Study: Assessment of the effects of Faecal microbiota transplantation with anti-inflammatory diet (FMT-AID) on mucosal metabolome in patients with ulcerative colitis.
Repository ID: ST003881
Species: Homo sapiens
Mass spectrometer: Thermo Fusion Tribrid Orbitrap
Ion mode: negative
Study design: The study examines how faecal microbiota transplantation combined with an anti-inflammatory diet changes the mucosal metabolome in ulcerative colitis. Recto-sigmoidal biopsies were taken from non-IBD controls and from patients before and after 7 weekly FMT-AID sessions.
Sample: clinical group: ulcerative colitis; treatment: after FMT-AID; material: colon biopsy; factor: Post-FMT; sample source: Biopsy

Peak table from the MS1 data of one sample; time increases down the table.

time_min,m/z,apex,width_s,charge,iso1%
10.38,259.192,1.6e4,25,-,-
10.38,544.377,1.6e4,41,-,-
10.38,356.979,1.5e4,18,-,-
10.38,304.914,1.1e4,32,-,-
10.41,339.215,2.4e4,9,-,-
10.41,305.189,1.6e4,9,-,-
10.41,207.103,1.3e4,23,-,-
10.41,333.135,1.1e4,12,-,-
10.41,112.999,9.4e3,23,-,-
10.44,376.156,6.1e4,9,-,-
10.44,481.365,5.5e4,7,-,-
10.44,331.205,3.8e4,7,-,-
10.44,101.941,9.7e3,18,-,-
10.47,301.217,9.8e4,7,-,-
10.47,229.181,7.2e4,11,-,-
10.47,363.254,5.8e4,21,1,21
10.47,267.197,5.2e4,11,-,-
10.47,319.292,3.0e4,7,-,-
10.47,90.994,2.4e4,18,-,-
10.47,185.118,8.7e3,30,-,-
10.50,355.205,6.6e4,7,-,-
10.50,378.242,2.4e4,12,-,-
10.50,357.202,2.3e4,7,-,-
10.50,375.239,2.2e4,14,-,-
10.50,449.186,1.7e4,7,-,-
10.53,474.263,1.0e5,14,1,26
10.53,311.223,9.3e4,9,-,-
10.53,512.299,7.6e4,11,1,26
10.53,457.157,6.5e4,9,-,-
10.53,743.413,3.7e4,11,1,48
10.53,311.158,1.8e4,14,-,-
10.53,286.185,1.5e4,9,-,-
10.53,263.166,1.0e4,9,-,-
10.55,243.197,9.7e4,9,-,-
10.55,299.223,2.6e4,11,-,-
10.55,315.197,2.2e4,9,-,-
10.55,559.262,1.3e4,14,-,-
10.55,164.927,1.1e4,39,-,-
10.55,273.207,9.4e3,9,-,-
10.55,369.301,9.1e3,23,-,-
10.58,329.249,9.8e4,14,-,-
10.58,562.315,9.6e4,9,1,24
10.58,323.172,8.8e4,7,-,-
10.58,395.175,3.9e4,7,-,-
10.58,358.145,3.8e4,7,-,-
10.58,586.315,3.8e4,11,-,-
10.58,455.233,3.3e4,5,-,-
10.58,173.926,3.2e4,30,-,-
10.58,129.936,2.5e4,28,-,-
10.58,353.216,2.5e4,53,-,-
10.58,511.304,2.2e4,116,-,-
10.58,370.297,2.1e4,7,-,-
10.58,283.228,2.0e4,12,-,-
10.58,310.838,9.0e3,36,-,-
10.58,321.220,8.7e3,14,-,-
10.58,155.071,7.9e3,12,-,-
10.61,778.561,7.7e4,68,1,47
10.61,830.593,7.0e4,114,1,52
10.61,301.166,5.8e4,7,-,-
10.61,529.313,2.9e4,14,-,-
10.61,550.315,1.4e4,37,-,-
10.61,541.321,9.8e3,18,-,-
10.61,853.580,9.3e3,9,-,-
10.64,360.161,7.3e4,9,-,-
10.64,285.244,4.7e4,11,-,-
10.64,662.332,3.7e4,7,-,-
10.64,264.837,3.3e4,7,-,-
10.64,336.110,1.4e4,11,-,-
10.64,359.190,1.4e4,126,-,-
10.64,329.270,1.3e4,9,-,-
10.64,409.272,1.0e4,16,-,-
10.64,375.185,1.0e4,32,-,-
10.64,221.082,8.5e3,23,-,-
10.67,355.322,2.1e4,11,-,-
10.67,715.512,1.5e4,94,-,-
10.67,333.245,1.1e4,64,-,-
10.70,365.233,3.6e4,7,-,-
10.70,748.530,2.3e4,87,-,-
10.70,325.174,2.1e4,41,-,-
10.70,311.159,2.1e4,21,-,-
10.70,709.407,1.4e4,16,-,-
10.70,283.137,1.3e4,116,-,-
10.70,294.183,1.2e4,41,-,-
10.70,372.312,1.1e4,7,-,-
10.70,790.562,1.1e4,14,-,-
10.70,321.211,9.8e3,14,-,-
10.70,114.056,8.7e3,20,-,-
10.73,483.209,2.5e4,16,-,-
10.73,333.184,2.2e4,11,-,-
10.73,276.172,1.8e4,139,-,-
10.73,130.929,1.5e4,64,-,-
10.73,191.020,8.0e3,11,-,-
10.76,500.300,3.6e4,9,-,-
10.76,592.266,3.5e4,7,-,-
10.76,544.266,3.2e4,16,-,-
10.76,395.244,2.2e4,7,-,-
10.76,500.253,1.7e4,7,-,-
10.76,404.265,1.2e4,98,-,-
10.79,381.196,8.0e4,5,1,16
10.79,427.201,7.1e4,7,-,-
